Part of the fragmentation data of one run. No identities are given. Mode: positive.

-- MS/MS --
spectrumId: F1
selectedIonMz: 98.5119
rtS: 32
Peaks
- [87.0058,48]
- [88.0235,19]
- [95.0322,11]
- [96.0093,100]
- [96.0577,3]

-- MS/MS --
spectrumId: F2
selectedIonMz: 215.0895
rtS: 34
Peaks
- [146.9962,3]
- [151.9378,3]
- [167.9520,1]
- [186.9345,3]
- [188.9276,3]
- [191.9668,3]
- [215.0891,100]

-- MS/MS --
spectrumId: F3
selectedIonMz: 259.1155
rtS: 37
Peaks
- [86.1016,5]
- [98.1096,4]
- [102.9684,4]
- [113.0570,4]
- [132.9556,4]
- [183.0921,4]
- [185.0234,4]
- [204.8683,4]
- [213.0670,5]
- [259.1151,100]

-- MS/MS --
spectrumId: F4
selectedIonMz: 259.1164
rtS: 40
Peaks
- [121.0842,2]
- [159.1436,4]
- [181.9074,3]
- [201.0460,4]
- [203.9297,3]
- [204.9529,4]
- [213.0825,3]
- [235.9992,2]
- [240.2341,2]
- [259.1141,100]

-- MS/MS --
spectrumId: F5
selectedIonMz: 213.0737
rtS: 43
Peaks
- [84.9591,20]
- [90.0657,9]
- [143.9061,12]
- [143.9953,14]
- [149.9429,13]
- [167.9563,10]
- [188.9853,12]
- [190.0077,10]
- [195.1221,18]
- [213.0734,100]

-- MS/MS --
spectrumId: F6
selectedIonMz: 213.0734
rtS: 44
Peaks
- [98.9717,12]
- [102.9718,12]
- [125.9884,11]
- [131.9342,11]
- [143.9980,35]
- [149.9413,19]
- [167.9530,13]
- [174.9905,11]
- [195.1250,27]
- [213.0721,100]

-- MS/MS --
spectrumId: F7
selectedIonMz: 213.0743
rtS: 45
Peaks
- [89.0594,9]
- [117.9965,12]
- [125.9866,12]
- [133.0829,14]
- [160.9749,11]
- [162.0018,23]
- [166.1212,13]
- [170.9344,12]
- [177.1155,13]
- [213.0732,100]

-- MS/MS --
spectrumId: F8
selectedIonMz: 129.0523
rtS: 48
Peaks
- [87.0439,18]
- [88.9509,25]
- [106.9423,13]
- [114.9689,5]
- [117.0237,27]
- [127.0337,27]
- [129.0528,100]

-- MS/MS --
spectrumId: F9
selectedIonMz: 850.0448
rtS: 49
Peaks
- [134.0272,3]
- [245.9389,5]
- [246.9212,5]
- [411.9804,4]
- [675.9836,17]
- [807.9970,100]
- [808.8198,4]
- [809.0103,16]
- [810.0142,3]
- [850.0522,14]

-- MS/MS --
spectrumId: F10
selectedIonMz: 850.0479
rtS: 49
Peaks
- [212.9169,7]
- [245.9347,13]
- [246.9167,5]
- [299.9255,5]
- [431.9594,6]
- [563.9614,6]
- [675.9810,13]
- [807.9999,100]
- [808.9982,18]
- [850.0471,11]

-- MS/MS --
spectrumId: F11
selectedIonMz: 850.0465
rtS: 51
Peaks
- [245.9380,15]
- [247.9311,5]
- [320.9254,5]
- [563.9621,7]
- [675.9782,8]
- [693.9787,5]
- [695.9843,5]
- [807.9982,100]
- [809.0092,12]
- [850.0480,12]

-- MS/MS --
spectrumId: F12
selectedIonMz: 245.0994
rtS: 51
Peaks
- [164.1485,84]
- [182.0993,53]
- [202.1188,24]
- [208.9037,55]
- [221.9997,100]
- [240.9810,78]
- [242.9995,43]

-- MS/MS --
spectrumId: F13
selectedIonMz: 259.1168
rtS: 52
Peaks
- [85.1001,2]
- [132.0442,3]
- [164.9715,3]
- [209.9227,2]
- [228.9423,4]
- [234.9210,3]
- [235.0688,3]
- [236.8736,4]
- [237.9511,3]
- [259.1155,100]

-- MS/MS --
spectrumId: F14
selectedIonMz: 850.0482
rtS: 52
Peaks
- [236.9641,9]
- [245.9391,10]
- [246.9178,5]
- [266.9239,6]
- [563.9734,6]
- [655.9758,7]
- [675.9814,8]
- [808.0005,100]
- [809.0013,11]
- [850.0396,15]

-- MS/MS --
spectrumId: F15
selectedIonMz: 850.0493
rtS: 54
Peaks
- [175.9918,5]
- [183.9568,8]
- [236.9567,5]
- [243.9411,6]
- [248.9191,5]
- [431.9504,6]
- [675.9832,10]
- [808.0003,100]
- [808.9977,23]
- [850.0482,8]

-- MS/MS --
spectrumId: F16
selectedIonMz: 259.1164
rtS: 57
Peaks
- [86.1051,2]
- [105.0446,2]
- [123.0832,2]
- [126.0260,2]
- [145.1195,2]
- [183.0452,2]
- [195.8752,2]
- [219.0887,3]
- [223.1582,2]
- [259.1161,100]

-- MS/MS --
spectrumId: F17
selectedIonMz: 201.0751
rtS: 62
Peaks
- [90.9460,22]
- [114.9694,62]
- [128.9490,26]
- [135.9481,26]
- [146.9620,23]
- [153.9588,41]
- [176.9723,100]
- [178.9665,17]
- [194.9883,19]
- [201.0750,62]

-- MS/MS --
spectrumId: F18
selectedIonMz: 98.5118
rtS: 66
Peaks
- [87.0036,15]
- [88.0233,18]
- [89.0252,16]
- [96.0086,100]

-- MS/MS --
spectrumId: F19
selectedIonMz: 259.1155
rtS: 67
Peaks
- [99.0802,4]
- [104.0833,5]
- [109.1036,5]
- [195.0175,5]
- [213.0246,5]
- [213.1330,6]
- [223.9300,5]
- [252.9560,4]
- [257.2460,9]
- [259.1161,100]

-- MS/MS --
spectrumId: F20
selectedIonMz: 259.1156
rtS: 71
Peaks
- [145.0125,5]
- [164.0365,7]
- [173.0993,5]
- [186.9285,3]
- [216.9426,6]
- [223.0476,5]
- [230.2442,4]
- [246.2285,6]
- [255.0016,4]
- [259.1146,100]

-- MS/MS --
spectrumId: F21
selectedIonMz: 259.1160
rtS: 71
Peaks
- [105.0469,4]
- [135.9741,3]
- [168.9179,3]
- [177.1678,4]
- [218.9337,2]
- [234.9534,3]
- [234.9845,3]
- [235.9859,4]
- [253.9501,5]
- [259.1162,100]

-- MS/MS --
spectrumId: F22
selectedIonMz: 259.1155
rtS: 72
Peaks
- [85.1008,4]
- [108.0906,3]
- [168.9954,2]
- [179.0000,3]
- [181.1561,3]
- [234.9564,3]
- [236.0018,5]
- [240.8502,2]
- [252.9657,2]
- [259.1146,100]

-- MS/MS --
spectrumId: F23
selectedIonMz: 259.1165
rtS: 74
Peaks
- [145.1080,4]
- [153.1936,3]
- [181.0253,3]
- [254.9454,4]
- [259.1146,100]

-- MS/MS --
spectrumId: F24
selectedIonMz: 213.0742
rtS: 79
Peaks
- [84.9612,51]
- [116.9873,18]
- [117.9975,18]
- [120.9807,19]
- [121.1030,21]
- [122.9689,23]
- [162.0053,38]
- [180.0144,19]
- [195.1261,23]
- [213.0748,100]

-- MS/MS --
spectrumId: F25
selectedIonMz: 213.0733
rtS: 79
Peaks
- [84.9592,32]
- [125.1016,11]
- [148.9947,12]
- [149.9414,11]
- [155.1092,15]
- [162.0152,20]
- [163.0424,14]
- [170.9133,11]
- [195.1235,35]
- [213.0744,100]

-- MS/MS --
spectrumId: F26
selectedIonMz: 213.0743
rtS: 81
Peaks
- [85.0265,28]
- [89.0593,49]
- [125.9871,27]
- [143.9975,52]
- [162.0131,42]
- [195.1248,75]
- [196.9264,24]
- [201.9383,24]
- [206.9750,25]
- [213.0750,100]

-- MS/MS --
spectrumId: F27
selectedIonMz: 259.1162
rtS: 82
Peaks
- [81.0687,3]
- [87.0796,3]
- [152.9974,3]
- [183.0352,5]
- [213.0795,3]
- [217.0208,3]
- [235.9933,3]
- [241.1995,3]
- [257.1026,5]
- [259.1153,100]

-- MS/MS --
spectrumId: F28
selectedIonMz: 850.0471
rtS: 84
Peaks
- [175.9875,4]
- [185.9461,5]
- [212.9186,5]
- [245.9392,13]
- [246.9265,9]
- [693.9868,8]
- [808.0007,100]
- [809.0047,17]
- [810.0311,5]
- [850.0497,15]

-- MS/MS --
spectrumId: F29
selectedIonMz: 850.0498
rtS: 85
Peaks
- [244.9252,5]
- [245.9391,10]
- [247.9338,7]
- [248.9149,6]
- [563.9727,6]
- [675.9815,11]
- [807.9995,100]
- [809.0062,15]
- [810.0141,5]
- [850.0446,7]

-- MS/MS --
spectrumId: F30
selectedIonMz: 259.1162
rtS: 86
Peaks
- [81.0666,3]
- [107.0842,3]
- [136.0377,4]
- [178.9599,3]
- [211.0473,2]
- [219.1354,3]
- [227.9504,3]
- [251.0581,2]
- [252.9501,2]
- [259.1165,100]

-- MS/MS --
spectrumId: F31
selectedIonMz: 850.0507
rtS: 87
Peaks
- [245.9394,8]
- [246.9198,7]
- [299.9278,4]
- [319.9348,5]
- [543.9525,5]
- [675.9783,6]
- [695.9985,4]
- [807.9972,100]
- [808.9985,11]
- [850.0535,11]

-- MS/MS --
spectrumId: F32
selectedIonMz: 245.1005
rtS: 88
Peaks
- [86.0627,16]
- [108.9907,14]
- [127.1499,9]
- [189.0566,10]
- [203.1507,13]
- [207.1434,9]
- [210.1418,9]
- [211.0037,10]
- [227.0487,11]
- [245.0985,100]

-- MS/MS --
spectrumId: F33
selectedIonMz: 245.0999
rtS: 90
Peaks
- [108.9604,12]
- [124.0887,11]
- [153.0274,10]
- [183.1780,17]
- [203.9760,15]
- [243.0810,15]
- [245.1015,100]

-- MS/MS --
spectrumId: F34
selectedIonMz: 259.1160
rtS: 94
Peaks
- [103.0746,4]
- [139.0751,3]
- [212.9414,3]
- [218.9344,3]
- [231.0459,3]
- [235.0874,3]
- [236.9560,3]
- [246.9430,4]
- [257.2592,5]
- [259.1154,100]

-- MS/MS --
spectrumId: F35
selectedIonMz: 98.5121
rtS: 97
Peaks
- [85.9995,10]
- [87.0042,100]
- [90.9493,14]
- [94.9889,17]
- [96.0088,21]
- [97.0104,13]

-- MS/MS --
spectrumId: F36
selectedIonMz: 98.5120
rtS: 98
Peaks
- [87.0040,58]
- [90.9451,7]
- [95.0106,26]
- [96.0098,100]

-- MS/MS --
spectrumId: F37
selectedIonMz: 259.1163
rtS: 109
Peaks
- [147.0785,5]
- [151.0207,6]
- [215.0111,4]
- [240.1564,7]
- [241.9136,6]
- [252.9475,6]
- [255.9070,3]
- [259.1146,100]

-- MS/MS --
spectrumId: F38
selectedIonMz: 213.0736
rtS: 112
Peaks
- [84.9618,16]
- [89.0665,9]
- [125.9866,18]
- [134.0872,8]
- [153.9836,14]
- [162.0097,15]
- [169.0946,15]
- [195.1194,17]
- [210.9320,9]
- [213.0749,100]

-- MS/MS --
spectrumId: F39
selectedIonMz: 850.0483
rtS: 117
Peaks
- [245.9363,21]
- [299.9301,10]
- [317.9342,8]
- [563.9711,10]
- [655.9747,8]
- [675.9788,12]
- [693.9918,10]
- [808.0007,100]
- [809.0066,22]
- [850.0363,14]

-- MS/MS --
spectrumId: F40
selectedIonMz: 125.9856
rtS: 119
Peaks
- [78.9840,10]
- [84.9596,100]
- [102.9747,30]
- [114.0426,17]
- [120.9369,15]
- [120.9870,32]

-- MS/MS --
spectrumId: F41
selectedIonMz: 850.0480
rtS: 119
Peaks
- [245.9373,18]
- [246.9212,7]
- [247.9371,8]
- [248.9151,8]
- [266.9359,7]
- [563.9750,7]
- [675.9828,14]
- [807.9998,100]
- [809.0032,20]
- [850.0549,16]

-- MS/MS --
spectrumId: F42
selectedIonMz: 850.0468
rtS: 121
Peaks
- [245.9354,8]
- [246.9231,13]
- [299.9261,8]
- [359.9513,7]
- [563.9604,7]
- [655.9713,7]
- [675.9930,7]
- [807.9975,100]
- [809.0130,12]
- [850.0458,23]

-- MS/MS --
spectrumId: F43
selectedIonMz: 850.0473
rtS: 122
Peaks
- [245.9379,11]
- [246.9221,6]
- [248.9174,7]
- [319.9315,7]
- [563.9658,10]
- [655.9799,7]
- [675.9886,7]
- [808.0004,100]
- [809.0017,16]
- [850.0397,8]

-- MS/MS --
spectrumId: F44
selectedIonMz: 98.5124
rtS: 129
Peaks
- [87.0044,100]
- [88.0107,17]
- [95.0112,17]
- [95.9407,8]
- [96.0095,72]

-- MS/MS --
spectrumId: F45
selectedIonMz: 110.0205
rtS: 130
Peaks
- [87.0049,67]
- [90.9039,7]
- [90.9458,8]
- [95.0098,10]
- [96.0082,100]
- [97.0268,9]
- [105.0161,13]

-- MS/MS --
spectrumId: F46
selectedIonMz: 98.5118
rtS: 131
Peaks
- [80.9945,7]
- [87.0033,76]
- [87.0541,2]
- [87.1032,5]
- [88.0241,9]
- [90.9472,7]
- [94.9893,4]
- [96.0093,100]
- [97.0102,8]

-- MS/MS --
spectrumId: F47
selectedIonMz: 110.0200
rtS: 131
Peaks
- [87.0033,100]
- [96.0103,47]
- [99.9455,14]
- [106.0152,11]
- [110.0205,11]

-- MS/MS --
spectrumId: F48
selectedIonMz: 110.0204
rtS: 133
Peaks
- [87.0050,49]
- [88.9512,8]
- [90.9010,4]
- [93.9995,5]
- [96.0104,100]
- [105.0117,11]
- [108.0155,10]
- [110.0191,11]

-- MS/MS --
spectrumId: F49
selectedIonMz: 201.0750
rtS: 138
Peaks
- [87.0322,11]
- [114.9701,36]
- [128.9506,32]
- [135.9521,15]
- [137.9625,10]
- [146.9602,22]
- [153.9567,14]
- [158.9620,22]
- [176.9715,100]
- [201.0725,42]

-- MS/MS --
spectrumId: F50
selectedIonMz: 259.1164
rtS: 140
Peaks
- [97.0999,3]
- [108.9583,3]
- [141.1119,2]
- [142.9820,3]
- [156.9686,2]
- [169.0498,2]
- [236.0049,2]
- [257.0910,3]
- [257.2432,4]
- [259.1162,100]

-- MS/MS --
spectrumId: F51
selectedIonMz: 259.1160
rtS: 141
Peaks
- [107.0838,6]
- [128.0618,3]
- [131.1138,5]
- [145.1064,6]
- [211.0637,2]
- [213.0762,3]
- [234.9550,4]
- [253.9500,3]
- [259.1160,100]

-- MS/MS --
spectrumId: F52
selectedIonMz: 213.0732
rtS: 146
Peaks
- [83.0849,11]
- [84.9606,12]
- [143.9963,11]
- [152.0484,15]
- [167.9465,11]
- [178.9507,10]
- [195.1216,14]
- [195.1765,11]
- [210.9341,19]
- [213.0727,100]

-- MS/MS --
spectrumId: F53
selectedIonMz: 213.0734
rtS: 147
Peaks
- [89.0597,5]
- [93.0664,7]
- [133.0860,7]
- [149.9395,25]
- [162.0063,14]
- [188.9776,10]
- [189.0644,5]
- [190.9697,6]
- [195.1237,10]
- [213.0762,100]

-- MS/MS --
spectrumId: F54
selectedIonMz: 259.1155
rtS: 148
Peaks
- [84.9600,2]
- [103.0959,2]
- [107.0642,3]
- [126.0416,2]
- [130.0833,2]
- [131.9718,2]
- [176.0599,2]
- [253.8884,2]
- [257.0892,2]
- [259.1167,100]

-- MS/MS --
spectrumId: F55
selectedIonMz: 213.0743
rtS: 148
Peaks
- [84.9604,30]
- [131.9736,9]
- [144.0058,12]
- [149.0267,9]
- [152.0735,12]
- [162.0138,25]
- [195.1200,29]
- [197.1496,11]
- [204.9433,11]
- [213.0717,100]

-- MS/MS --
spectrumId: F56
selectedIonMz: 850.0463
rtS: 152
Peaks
- [245.9402,18]
- [246.9220,9]
- [247.9337,5]
- [299.9275,10]
- [339.9423,6]
- [675.9861,12]
- [693.9919,5]
- [807.9966,100]
- [809.0020,26]
- [850.0454,12]

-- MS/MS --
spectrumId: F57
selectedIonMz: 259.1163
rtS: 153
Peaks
- [156.0017,3]
- [181.0358,3]
- [206.1448,2]
- [207.0142,4]
- [215.2022,3]
- [217.0742,3]
- [239.0849,2]
- [241.1037,2]
- [257.2462,5]
- [259.1148,100]

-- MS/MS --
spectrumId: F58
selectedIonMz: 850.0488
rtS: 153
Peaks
- [185.9513,5]
- [245.9350,7]
- [246.9189,7]
- [248.9227,4]
- [357.9622,4]
- [543.9575,6]
- [675.9680,9]
- [807.9997,100]
- [808.9929,18]
- [850.0463,10]

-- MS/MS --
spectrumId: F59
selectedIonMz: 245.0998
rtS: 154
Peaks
- [121.0624,8]
- [155.9761,11]
- [198.1355,15]
- [199.1005,11]
- [214.9429,11]
- [226.1882,11]
- [227.1865,8]
- [238.8765,10]
- [241.1445,8]
- [245.1004,100]

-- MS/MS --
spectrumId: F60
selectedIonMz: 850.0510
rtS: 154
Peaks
- [215.0265,5]
- [245.9420,12]
- [266.9265,5]
- [299.9198,6]
- [451.9540,6]
- [563.9616,9]
- [694.0004,9]
- [807.9991,100]
- [808.9896,13]
- [850.0443,11]

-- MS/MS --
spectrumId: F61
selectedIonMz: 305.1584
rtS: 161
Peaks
- [95.0854,15]
- [145.0477,14]
- [166.9437,14]
- [209.8477,14]
- [222.0201,14]
- [263.9031,24]
- [301.0006,15]
- [303.1452,72]
- [303.2412,14]
- [305.1541,100]

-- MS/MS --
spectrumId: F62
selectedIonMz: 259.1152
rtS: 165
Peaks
- [81.0689,3]
- [105.0716,3]
- [137.1304,2]
- [139.0753,2]
- [145.0505,2]
- [175.0786,2]
- [178.1257,2]
- [240.1568,4]
- [257.1049,2]
- [259.1157,100]

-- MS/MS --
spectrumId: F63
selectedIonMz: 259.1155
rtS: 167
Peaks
- [111.1245,5]
- [140.0130,3]
- [145.9680,5]
- [174.0293,2]
- [212.9868,3]
- [213.0709,3]
- [215.0806,1]
- [226.2205,3]
- [252.9503,3]
- [259.1169,100]

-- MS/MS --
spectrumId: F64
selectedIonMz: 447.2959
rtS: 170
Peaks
- [152.9807,3]
- [219.8778,3]
- [249.0315,4]
- [291.0260,4]
- [337.2139,4]
- [359.2499,6]
- [359.3327,3]
- [388.6574,4]
- [445.2724,15]
- [447.2907,100]

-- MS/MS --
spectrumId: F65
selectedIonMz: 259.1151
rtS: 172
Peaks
- [153.1063,3]
- [159.1396,2]
- [213.0807,3]
- [214.0172,2]
- [223.9374,2]
- [230.2484,5]
- [254.0110,2]
- [257.1044,3]
- [257.1595,3]
- [259.1159,100]

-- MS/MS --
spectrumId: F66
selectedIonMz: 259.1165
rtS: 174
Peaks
- [120.0961,7]
- [128.0176,4]
- [164.9251,4]
- [173.0840,3]
- [228.1643,1]
- [228.9328,2]
- [230.2357,2]
- [252.9483,4]
- [259.1159,100]

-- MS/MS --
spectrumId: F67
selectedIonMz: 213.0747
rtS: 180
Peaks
- [89.0607,8]
- [90.0659,5]
- [107.0704,8]
- [115.0739,6]
- [143.9948,5]
- [155.0665,5]
- [156.1003,5]
- [179.0243,4]
- [195.1258,13]
- [213.0745,100]

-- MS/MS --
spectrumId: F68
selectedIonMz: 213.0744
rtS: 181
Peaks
- [89.0616,18]
- [131.9294,8]
- [143.9971,16]
- [149.9397,8]
- [166.1420,8]
- [166.1586,11]
- [167.9467,9]
- [172.9590,13]
- [186.9159,8]
- [213.0721,100]

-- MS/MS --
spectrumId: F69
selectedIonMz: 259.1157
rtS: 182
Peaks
- [85.0632,3]
- [103.0624,4]
- [123.1148,6]
- [175.0182,3]
- [204.0258,3]
- [213.0765,5]
- [213.1374,4]
- [248.1317,5]
- [257.2490,4]
- [259.1155,100]

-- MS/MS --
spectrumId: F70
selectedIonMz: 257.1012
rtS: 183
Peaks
- [107.0672,15]
- [133.0796,25]
- [152.1511,11]
- [157.0871,15]
- [163.0731,8]
- [215.0677,5]
- [215.9080,16]
- [234.0981,6]
- [239.1671,16]
- [257.0999,100]

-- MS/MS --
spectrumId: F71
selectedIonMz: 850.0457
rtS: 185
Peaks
- [245.9387,7]
- [246.9232,5]
- [247.9340,5]
- [299.9265,5]
- [319.9325,8]
- [675.9857,11]
- [807.9322,7]
- [807.9990,100]
- [809.0067,19]
- [850.0464,11]

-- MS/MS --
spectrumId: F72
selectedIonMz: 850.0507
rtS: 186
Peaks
- [212.9174,10]
- [245.9353,15]
- [246.9201,16]
- [248.9170,5]
- [254.9632,5]
- [675.9852,13]
- [676.9860,6]
- [807.9993,100]
- [809.0032,19]
- [850.0471,14]

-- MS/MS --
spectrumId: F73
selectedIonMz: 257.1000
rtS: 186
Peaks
- [83.0853,10]
- [85.0654,12]
- [87.0459,10]
- [89.0595,32]
- [193.1427,16]
- [202.1071,12]
- [225.0051,10]
- [239.1508,26]
- [246.9013,9]
- [257.0987,100]

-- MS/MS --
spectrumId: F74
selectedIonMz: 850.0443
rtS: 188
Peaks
- [243.9413,9]
- [245.9333,12]
- [246.9216,9]
- [247.9331,10]
- [319.9389,7]
- [431.9544,7]
- [543.9503,5]
- [675.9772,6]
- [807.9966,100]
- [809.0062,12]

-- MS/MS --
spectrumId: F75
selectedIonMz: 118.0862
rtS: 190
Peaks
- [94.9447,9]
- [118.0860,100]

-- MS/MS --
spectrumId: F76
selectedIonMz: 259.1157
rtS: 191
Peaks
- [120.0820,2]
- [195.1005,1]
- [198.2189,2]
- [214.8550,2]
- [223.1062,2]
- [233.9204,2]
- [240.2411,1]
- [252.9448,1]
- [256.9663,1]
- [259.1155,100]

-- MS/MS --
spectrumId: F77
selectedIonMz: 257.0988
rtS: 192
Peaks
- [105.0446,13]
- [125.0955,21]
- [139.0788,15]
- [167.0232,12]
- [184.1689,12]
- [187.0139,18]
- [223.8214,14]
- [239.1439,16]
- [252.9534,13]
- [257.0990,100]

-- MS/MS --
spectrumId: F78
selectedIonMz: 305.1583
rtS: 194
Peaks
- [89.0600,15]
- [145.0662,10]
- [171.0692,12]
- [227.1997,13]
- [243.1206,10]
- [265.1601,10]
- [267.9835,10]
- [303.1423,48]
- [303.2848,12]
- [305.1561,100]

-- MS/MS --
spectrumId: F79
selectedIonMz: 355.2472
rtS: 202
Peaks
- [185.0824,5]
- [199.0637,4]
- [249.1658,5]
- [275.1998,4]
- [289.0295,5]
- [335.1933,4]
- [342.8273,4]
- [349.2625,7]
- [353.1985,13]
- [355.2482,100]

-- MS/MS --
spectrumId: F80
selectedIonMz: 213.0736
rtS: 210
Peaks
- [133.0851,11]
- [151.0662,7]
- [162.0123,7]
- [173.1865,4]
- [188.1348,5]
- [195.1207,15]
- [210.9295,8]
- [213.0720,100]

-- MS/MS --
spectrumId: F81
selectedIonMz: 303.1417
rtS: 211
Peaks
- [99.9881,13]
- [135.0783,14]
- [161.0546,16]
- [227.0011,19]
- [228.1784,13]
- [262.9532,11]
- [301.0931,12]
- [301.1262,19]
- [301.1715,12]
- [303.1451,100]

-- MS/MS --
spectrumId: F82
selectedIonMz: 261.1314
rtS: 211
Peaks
- [113.9624,2]
- [155.0956,2]
- [170.9869,2]
- [213.0725,2]
- [238.9308,2]
- [259.0984,1]
- [261.1320,100]

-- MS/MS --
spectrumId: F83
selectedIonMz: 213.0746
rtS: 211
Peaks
- [170.0114,4]
- [195.1172,5]
- [213.0741,100]

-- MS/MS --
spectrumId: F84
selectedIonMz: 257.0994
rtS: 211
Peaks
- [79.0539,8]
- [88.0475,9]
- [133.0830,11]
- [159.1156,13]
- [212.1212,12]
- [239.1473,16]
- [251.9208,9]
- [255.1660,8]
- [255.2376,7]
- [257.1010,100]

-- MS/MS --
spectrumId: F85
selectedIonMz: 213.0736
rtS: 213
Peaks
- [81.0696,12]
- [130.9373,9]
- [190.1787,13]
- [190.9586,12]
- [195.1208,55]
- [213.0744,100]

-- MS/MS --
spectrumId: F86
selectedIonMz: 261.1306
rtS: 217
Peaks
- [109.1134,3]
- [118.0732,1]
- [149.1324,2]
- [173.0620,2]
- [184.9521,2]
- [188.9829,1]
- [199.1727,2]
- [231.9796,2]
- [259.1159,6]
- [261.1312,100]

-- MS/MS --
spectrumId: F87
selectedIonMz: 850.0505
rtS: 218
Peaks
- [173.0808,5]
- [212.9147,5]
- [245.9408,10]
- [246.9181,7]
- [299.9312,6]
- [574.0096,5]
- [675.9874,9]
- [807.9993,100]
- [809.0040,25]
- [850.0630,16]

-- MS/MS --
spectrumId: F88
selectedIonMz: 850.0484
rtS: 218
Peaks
- [212.9156,10]
- [232.9227,5]
- [245.9376,11]
- [246.9233,9]
- [635.9661,5]
- [675.9753,19]
- [808.0009,100]
- [808.9948,9]
- [809.9900,7]
- [850.0491,11]

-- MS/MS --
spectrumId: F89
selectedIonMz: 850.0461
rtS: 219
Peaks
- [182.9693,3]
- [245.9405,18]
- [246.9249,4]
- [264.9334,3]
- [543.9495,3]
- [563.9583,5]
- [675.9774,8]
- [808.0009,100]
- [809.0069,18]
- [850.0408,15]

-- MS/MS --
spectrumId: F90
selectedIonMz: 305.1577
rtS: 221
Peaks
- [159.0998,11]
- [215.8822,12]
- [217.1115,8]
- [224.0683,9]
- [229.7435,8]
- [259.1183,11]
- [281.9142,9]
- [303.1095,20]
- [303.1424,47]
- [305.1577,100]

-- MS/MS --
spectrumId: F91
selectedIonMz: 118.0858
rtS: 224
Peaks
- [118.0849,100]
- [118.1376,10]
- [118.3817,5]

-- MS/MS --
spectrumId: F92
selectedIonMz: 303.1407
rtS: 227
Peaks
- [84.9575,11]
- [102.0907,11]
- [180.9206,13]
- [183.1745,10]
- [186.8962,13]
- [238.9201,11]
- [255.2082,13]
- [285.2426,17]
- [301.1238,42]
- [303.1417,100]

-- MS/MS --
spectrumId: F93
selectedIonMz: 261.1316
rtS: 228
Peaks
- [127.0420,5]
- [173.1243,7]
- [193.1148,6]
- [229.1637,4]
- [254.9524,2]
- [259.1120,9]
- [261.1301,100]

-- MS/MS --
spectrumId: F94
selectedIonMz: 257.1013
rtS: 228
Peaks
- [97.1028,8]
- [111.1258,8]
- [123.1142,9]
- [135.1232,9]
- [193.1358,19]
- [221.1188,8]
- [229.9264,8]
- [240.2755,11]
- [251.9110,10]
- [257.1001,100]

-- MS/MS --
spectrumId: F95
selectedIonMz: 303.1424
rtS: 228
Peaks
- [107.0699,11]
- [149.1310,17]
- [184.8845,12]
- [199.1571,12]
- [239.2194,10]
- [260.9120,9]
- [281.8803,13]
- [286.2212,13]
- [301.1318,47]
- [303.1438,100]

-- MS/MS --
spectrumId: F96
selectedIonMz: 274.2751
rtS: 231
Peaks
- [88.0763,11]
- [106.0871,3]
- [215.0509,4]
- [229.9934,4]
- [230.2500,10]
- [233.0883,4]
- [255.2552,4]
- [267.8798,3]
- [274.2784,100]

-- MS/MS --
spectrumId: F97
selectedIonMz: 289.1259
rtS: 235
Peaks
- [123.1160,13]
- [139.0064,14]
- [161.0067,17]
- [172.0695,15]
- [191.1814,13]
- [227.1945,22]
- [228.2258,17]
- [248.1582,17]
- [287.1156,49]
- [289.1248,100]

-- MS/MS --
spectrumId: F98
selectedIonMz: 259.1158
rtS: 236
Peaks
- [97.0899,2]
- [134.9947,3]
- [181.1986,2]
- [194.0121,1]
- [213.0675,2]
- [226.8915,1]
- [240.8640,2]
- [253.8574,2]
- [259.1158,100]

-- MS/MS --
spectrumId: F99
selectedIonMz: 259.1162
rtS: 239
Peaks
- [81.0710,3]
- [84.0838,3]
- [146.0717,2]
- [155.1166,1]
- [210.9306,1]
- [252.8947,2]
- [252.9357,4]
- [257.1048,2]
- [259.1169,100]

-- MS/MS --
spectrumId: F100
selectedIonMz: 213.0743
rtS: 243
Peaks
- [85.0660,4]
- [93.0711,8]
- [177.0975,3]
- [182.9159,6]
- [195.1252,20]
- [213.0745,100]

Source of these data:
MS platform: maXis
Study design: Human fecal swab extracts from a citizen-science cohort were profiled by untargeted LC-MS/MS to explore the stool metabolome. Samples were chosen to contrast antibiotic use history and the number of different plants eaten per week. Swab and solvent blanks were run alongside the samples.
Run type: blank
Study: AMG 500 09202016
